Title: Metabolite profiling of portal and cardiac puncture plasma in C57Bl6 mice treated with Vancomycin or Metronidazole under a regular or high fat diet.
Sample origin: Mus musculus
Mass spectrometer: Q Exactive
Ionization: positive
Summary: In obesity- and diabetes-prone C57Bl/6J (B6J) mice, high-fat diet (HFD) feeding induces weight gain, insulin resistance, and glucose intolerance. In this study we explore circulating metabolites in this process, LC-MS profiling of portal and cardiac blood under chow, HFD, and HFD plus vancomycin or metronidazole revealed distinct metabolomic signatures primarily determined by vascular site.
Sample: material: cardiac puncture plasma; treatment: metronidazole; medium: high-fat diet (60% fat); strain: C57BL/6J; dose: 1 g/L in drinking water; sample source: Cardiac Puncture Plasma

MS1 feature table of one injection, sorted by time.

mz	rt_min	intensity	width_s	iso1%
285.045	4.33	5.9e5	50	-
154.060	4.33	4.8e5	11	-
283.048	4.33	3.9e5	32	-
389.054	4.33	1.7e5	49	-
286.074	4.33	1.1e6	9	5
342.042	4.33	5.5e5	48	-
242.064	4.34	1.7e5	10	-
714.059	4.36	2.3e5	21	-
118.086	4.38	4.1e5	5	6
492.361	4.39	1.9e5	9	-
153.040	4.39	1.6e6	7	-
130.060	4.39	6.5e5	4	-
553.056	4.39	1.8e5	25	-
285.081	4.40	8.5e5	9	-
712.062	4.40	1.9e5	31	-
270.189	4.40	1.9e5	7	-
253.163	4.40	4.7e5	8	-
127.111	4.40	2.5e5	13	-
150.091	4.40	1.8e5	5	-
554.053	4.40	1.7e5	22	-
463.340	4.41	1.8e5	11	-
173.066	4.41	1.7e6	7	-
74.096	4.41	1.4e6	17	-
130.060	4.41	6.5e5	2	6
302.069	4.42	6.4e5	15	8
130.158	4.43	1.5e6	6	-
328.231	4.44	2.6e5	8	16
121.071	4.44	1.1e6	2	-
130.049	4.45	4.7e5	13	-
153.040	4.46	1.1e6	3	-
274.120	4.46	3.7e5	6	-
121.071	4.47	1.4e6	2	-
130.049	4.48	4.4e5	1	-
102.066	4.48	1.3e6	6	-
474.203	4.48	4.2e5	4	-
386.272	4.48	2.0e5	10	-
93.036	4.49	1.8e6	5	4
214.154	4.49	1.9e5	5	18
280.091	4.49	2.3e5	4	16
79.021	4.50	4.8e5	65	-
130.158	4.52	2.0e6	5	-
74.096	4.53	2.0e6	12	-
180.065	4.53	7.1e5	1	-
550.626	4.53	2.5e5	3	41
301.072	4.53	2.1e5	13	-
485.353	4.55	2.1e5	8	-
176.054	4.56	1.1e6	2	-
514.374	4.56	1.8e5	10	58
180.086	4.57	8.6e5	2	-
176.054	4.58	1.7e6	1	-
79.021	4.58	4.7e5	4	-
134.044	4.58	8.6e5	3	-
214.026	4.58	2.9e5	6	12
180.065	4.59	2.3e6	6	11
162.054	4.59	3.7e5	6	-
158.044	4.60	7.9e5	6	-
134.044	4.60	9.6e5	2	5
172.059	4.60	5.1e5	10	8
79.021	4.60	5.0e5	2	-
222.015	4.60	2.6e5	8	-
148.060	4.60	2.4e5	9	-
176.054	4.61	2.0e6	3	-
130.049	4.61	1.7e6	8	5
220.018	4.61	7.4e5	8	-
233.040	4.61	2.0e5	8	-
190.070	4.62	2.2e6	10	7
83.060	4.62	7.6e5	13	5
144.981	4.62	3.7e5	26	-
146.980	4.62	2.3e5	25	-
228.106	4.62	2.1e5	9	-
134.044	4.63	8.0e5	2	-
140.106	4.63	5.3e5	11	-
180.086	4.64	1.1e6	4	-
332.329	4.64	9.7e5	8	26
79.021	4.65	2.0e6	1	-
304.298	4.65	1.7e6	8	23
76.039	4.65	2.5e5	5	-
228.267	4.65	2.3e5	8	-
130.049	4.66	1.5e6	2	-
285.088	4.66	4.2e5	9	-
186.221	4.66	3.7e5	8	-
118.049	4.66	3.4e5	5	-
262.073	4.66	2.6e5	5	-
80.947	4.66	2.6e5	9	-
203.052	4.66	2.6e5	10	-
122.096	4.66	2.5e5	9	-
180.086	4.66	1.2e6	4	-
262.178	4.66	5.6e5	14	-
261.089	4.66	3.3e5	7	-
131.070	4.66	2.3e5	4	-
204.086	4.66	1.8e5	7	-
368.422	4.66	1.8e5	6	32
127.038	4.67	6.7e5	13	8
145.049	4.68	7.4e5	14	-
102.127	4.68	6.8e5	15	-
184.026	4.69	3.5e5	2	-
226.036	4.69	1.1e6	2	7
154.016	4.69	8.9e5	2	-
85.028	4.69	8.9e5	11	5
302.069	4.69	8.3e5	13	7
198.042	4.69	8.3e5	2	6
337.271	4.69	4.7e5	3	26
282.277	4.69	4.0e5	3	22
339.287	4.69	3.9e5	2	21
464.280	4.69	3.2e5	2	33
208.026	4.69	3.0e5	2	-
480.274	4.69	2.3e5	2	28
212.057	4.69	1.7e5	2	-
171.042	4.69	1.7e5	2	-
97.028	4.69	4.0e5	11	-
180.031	4.69	3.3e5	2	-
214.037	4.69	2.9e5	2	-
361.271	4.69	2.3e5	2	-
386.143	4.69	1.9e5	2	-
240.070	4.69	1.9e5	2	-
162.075	4.70	5.3e5	11	-
342.137	4.70	4.7e5	3	-
377.143	4.71	2.3e5	3	-
414.174	4.71	3.6e5	1	-
259.073	4.73	7.2e5	5	-
137.045	4.73	6.5e5	2	-
300.199	4.73	8.7e5	3	-
240.179	4.74	4.1e5	6	-
157.027	4.74	1.7e6	3	-
697.203	4.74	1.2e6	2	-
168.064	4.74	1.0e6	1	-
322.140	4.74	7.4e5	2	-
640.209	4.74	6.4e5	3	-
218.047	4.75	8.1e5	4	-
284.204	4.75	7.4e5	4	-
83.016	4.75	6.9e5	4	-
161.026	4.76	8.1e5	1	-
157.041	4.76	1.9e6	7	-
157.040	4.76	1.6e6	4	-
81.014	4.77	1.4e6	3	-
256.173	4.77	1.3e6	2	-
160.109	4.77	4.0e5	3	-
640.202	4.77	9.3e5	3	-
233.061	4.77	8.2e5	4	-
160.048	4.78	9.4e5	3	-
130.158	4.79	1.2e6	3	-
160.051	4.80	9.3e5	3	-
533.373	4.81	3.3e5	3	-
391.099	4.82	1.3e6	1	-
130.060	4.82	3.4e5	2	-
640.217	4.82	6.1e5	4	-
159.038	4.83	9.8e5	8	-
101.003	4.83	1.8e6	9	-
160.111	4.83	3.5e5	2	-
159.992	4.83	3.0e5	2	-
157.041	4.84	1.2e6	3	-
157.029	4.84	1.2e6	2	-
383.113	4.84	7.3e5	2	-
533.385	4.84	3.9e5	3	-
151.061	4.85	7.0e5	4	-
188.102	4.86	7.2e5	5	-
640.200	4.86	6.4e5	4	-
616.171	4.86	5.3e5	5	-
137.039	4.87	1.1e6	2	-
160.108	4.87	2.4e5	6	-
160.030	4.88	1.3e6	5	-
274.086	4.89	2.2e5	3	-
157.041	4.90	4.7e5	3	-
199.100	4.90	1.5e6	9	-
163.059	4.90	1.4e6	9	-
160.047	4.90	5.0e5	4	-
273.082	4.91	2.4e6	5	-
335.003	4.91	5.8e5	5	-
151.061	4.91	4.6e5	1	-
290.074	4.91	3.9e5	2	-
295.064	4.92	1.1e6	5	-
175.001	4.92	5.3e5	3	-
127.038	4.92	1.3e6	9	-
239.993	4.92	1.9e5	2	-
271.091	4.93	1.4e6	7	-
427.106	4.93	7.2e5	3	-
164.037	4.93	4.1e5	4	-
79.039	4.94	4.5e5	2	-
410.048	4.94	4.3e5	5	-
366.099	4.94	4.6e5	8	-
139.052	4.94	3.3e5	2	-
559.146	4.95	3.7e5	2	-
97.028	4.95	8.8e5	7	-
386.143	4.95	3.0e5	5	-
145.049	4.96	2.5e6	10	-
85.028	4.96	1.6e6	10	-
200.100	4.96	4.6e5	1	-
144.065	4.96	3.6e5	6	-
307.042	4.96	2.2e5	1	-
162.075	4.96	7.9e5	8	-
181.089	4.96	7.0e5	4	-
391.281	4.97	2.8e5	2	-
136.038	4.97	4.7e5	1	-
119.034	4.97	2.0e5	4	-
383.113	4.98	6.1e5	3	-
137.036	4.98	3.5e5	2	-
137.033	4.98	2.2e5	4	-
244.077	4.98	1.4e6	8	10
270.083	4.98	4.9e5	4	-
342.137	4.98	3.4e5	3	-
259.102	4.98	3.2e5	2	-
537.166	4.98	2.5e5	3	-
137.040	4.98	1.6e6	4	-
139.049	4.98	5.1e5	2	-
275.991	4.98	2.6e5	2	-
365.103	4.98	2.4e5	1	-
160.051	4.98	2.3e5	2	-
146.052	4.98	2.3e5	7	-
177.065	4.98	2.2e5	2	-
136.039	4.99	8.7e5	1	-
344.080	4.99	6.1e5	3	-
141.000	4.99	3.9e5	4	-
360.147	4.99	3.6e5	2	-
169.027	4.99	3.1e5	2	-
109.028	4.99	2.6e5	2	-
154.049	5.00	1.7e6	5	6
81.025	5.00	1.4e6	2	-
79.030	5.00	4.0e5	3	-
204.086	5.00	2.3e5	2	-
640.214	5.00	2.3e5	3	-
651.530	5.00	5.2e5	3	36
126.021	5.00	2.3e5	2	-
294.001	5.00	2.0e5	4	-
147.076	5.01	2.2e5	3	-
205.051	5.01	2.1e5	1	-
137.026	5.01	3.6e5	5	-
625.514	5.02	9.0e5	4	61
130.049	5.02	2.4e5	3	-
81.025	5.02	9.6e5	2	-
341.302	5.02	1.7e5	1	-
227.149	5.03	7.5e5	4	-
99.043	5.03	2.2e5	6	-
630.545	5.04	3.1e5	5	-
623.498	5.04	2.7e5	3	-
599.500	5.05	2.2e6	3	48
81.018	5.05	3.1e5	2	-
71.049	5.06	5.0e5	6	-
117.054	5.07	1.0e6	6	-
244.153	5.07	1.7e5	3	-
181.052	5.07	2.2e6	6	-
226.109	5.07	8.7e5	5	-
152.056	5.07	4.7e5	5	-
551.392	5.07	2.7e5	5	65
136.061	5.08	1.2e6	5	-
660.465	5.08	1.8e5	4	-
601.515	5.08	8.9e5	3	42
522.371	5.08	2.1e5	6	77
269.099	5.09	5.5e5	5	-
168.122	5.09	2.3e5	55	-
474.324	5.09	2.2e5	5	21
466.173	5.09	1.9e5	3	-
151.096	5.10	9.3e5	71	-
575.499	5.11	1.6e6	3	39
270.107	5.11	3.8e5	5	-
577.516	5.11	3.6e5	3	46
456.150	5.11	2.3e5	4	-
202.052	5.11	2.0e5	5	-
74.096	5.11	1.5e6	1	-
631.445	5.11	2.2e5	6	104
239.147	5.12	1.4e6	32	-
268.117	5.12	2.1e5	3	-
226.127	5.12	2.7e5	7	-
416.283	5.13	3.4e5	5	28
602.927	5.13	1.8e5	6	48
74.096	5.14	1.5e6	2	-
83.060	5.14	9.6e5	18	-
391.099	5.14	5.6e5	3	-
291.068	5.14	2.4e5	6	-
219.025	5.15	2.7e5	4	-
307.024	5.15	2.6e5	5	-
256.067	5.15	2.3e5	4	-
196.125	5.15	1.9e5	58	-
256.174	5.15	6.3e5	24	-
328.230	5.16	3.4e5	8	18
284.205	5.16	3.1e5	20	18
602.425	5.16	2.9e5	9	-
263.072	5.17	7.9e5	12	8
301.203	5.17	3.1e5	8	-
130.060	5.18	4.5e5	29	-
81.025	5.18	3.1e5	2	-
573.906	5.18	2.3e5	7	-
300.199	5.18	2.3e6	8	-
298.112	5.18	1.4e6	5	-
130.158	5.18	9.2e5	10	-
320.094	5.19	3.9e5	6	-
358.241	5.19	2.3e5	6	10
682.478	5.19	2.3e5	7	73
74.096	5.19	1.9e6	5	-
283.173	5.19	9.9e5	8	14
81.025	5.19	3.4e5	4	-
573.404	5.19	3.2e5	8	-
305.155	5.19	1.9e5	6	-
166.071	5.20	4.8e5	5	-
299.116	5.20	1.7e5	5	-
158.026	5.22	1.2e6	35	-
240.151	5.22	1.8e5	16	-
544.384	5.22	2.6e5	8	65
85.039	5.22	2.1e5	26	-
80.020	5.23	1.1e6	4	-
79.018	5.23	9.5e5	5	-
281.152	5.23	2.5e5	8	19
240.179	5.23	3.4e5	29	-
653.458	5.23	2.8e5	6	62
280.148	5.25	2.2e6	8	-
103.050	5.25	7.8e5	8	6
235.091	5.25	5.9e5	8	13
624.939	5.25	2.4e5	7	-
81.025	5.25	2.4e5	3	-
273.046	5.25	1.2e6	9	11
258.076	5.25	9.9e5	8	-
130.158	5.25	9.8e5	2	-
260.073	5.26	5.5e5	12	11
238.092	5.26	4.0e5	6	11
515.364	5.26	2.1e5	7	-
79.019	5.26	6.5e5	4	-
505.387	5.26	2.1e5	4	61
624.437	5.28	3.2e5	8	26
74.096	5.28	1.9e6	4	-
147.076	5.28	1.3e6	1	-
342.137	5.28	8.7e5	1	13
162.075	5.28	7.9e5	1	8
167.073	5.28	7.5e5	5	10
364.119	5.28	6.7e5	1	-
130.049	5.28	5.0e5	1	-
118.086	5.28	4.9e5	1	-
114.066	5.28	3.2e5	3	-
180.086	5.28	3.1e5	1	-
116.070	5.28	2.9e5	1	-
162.112	5.28	2.4e5	1	-
175.118	5.28	2.1e5	1	-
214.117	5.30	2.6e5	6	19
130.158	5.31	1.0e6	3	-
114.091	5.31	2.3e5	68	-
595.919	5.31	1.9e5	7	49
74.096	5.31	1.9e6	2	-
257.111	5.31	4.2e5	5	14
196.153	5.32	2.9e5	23	-
550.626	5.32	1.3e6	4	43
595.417	5.32	2.8e5	8	-
704.491	5.32	1.9e5	7	71
518.351	5.33	1.8e5	5	-
233.062	5.35	7.8e5	6	8
130.158	5.35	1.0e6	3	-
74.096	5.36	2.0e6	2	-
522.594	5.36	3.0e5	4	41
173.077	5.36	2.8e5	18	-
675.470	5.36	2.8e5	6	-
211.043	5.36	2.6e5	10	-
159.027	5.37	3.1e5	17	-
130.158	5.38	1.1e6	3	-
74.096	5.38	2.0e6	3	-
132.076	5.38	1.1e6	1	-
364.118	5.38	4.4e5	2	-
147.076	5.38	3.4e5	2	-
566.396	5.38	2.2e5	7	65
675.972	5.38	1.9e5	6	-
190.049	5.39	5.6e5	3	12
306.079	5.39	4.6e5	5	14
284.097	5.39	3.6e5	5	-
152.056	5.39	2.5e5	5	-
267.135	5.39	1.8e5	6	-
222.078	5.39	1.8e5	6	-
162.075	5.39	3.6e5	2	4
342.137	5.39	3.2e5	2	-
646.952	5.39	2.1e5	7	18
244.060	5.39	2.0e5	7	-
216.084	5.40	7.3e5	77	-
220.062	5.40	3.7e5	7	-
460.309	5.40	2.0e5	6	26
527.400	5.41	2.5e5	3	64
646.450	5.41	2.4e5	7	32
79.019	5.41	5.6e5	5	-
203.034	5.43	4.7e5	4	10
74.096	5.43	2.1e6	3	-
201.983	5.44	1.6e6	5	3
130.158	5.44	1.1e6	3	-
183.112	5.44	5.1e5	4	-
617.429	5.44	2.2e5	7	84
226.109	5.45	3.5e5	5	-
465.166	5.46	5.5e5	3	21
155.053	5.46	5.9e5	3	-
260.051	5.46	2.7e5	5	-
205.067	5.46	2.3e6	10	7
181.052	5.46	9.4e5	6	7
708.142	5.46	9.0e5	4	42
248.062	5.46	7.5e5	3	10
222.096	5.48	1.1e6	13	10
141.003	5.48	3.0e5	6	-
451.154	5.48	2.6e5	3	25
130.158	5.48	8.6e5	2	-
312.128	5.48	3.6e5	4	13
226.081	5.49	1.9e6	4	10
798.534	5.49	1.9e5	3	41
774.536	5.50	1.3e6	3	53
112.050	5.50	3.1e5	5	-
204.086	5.50	1.6e6	14	-
780.581	5.50	9.3e5	9	-
138.054	5.50	2.1e5	15	-
86.282	5.50	2.1e5	3	-
772.520	5.50	1.8e5	3	55
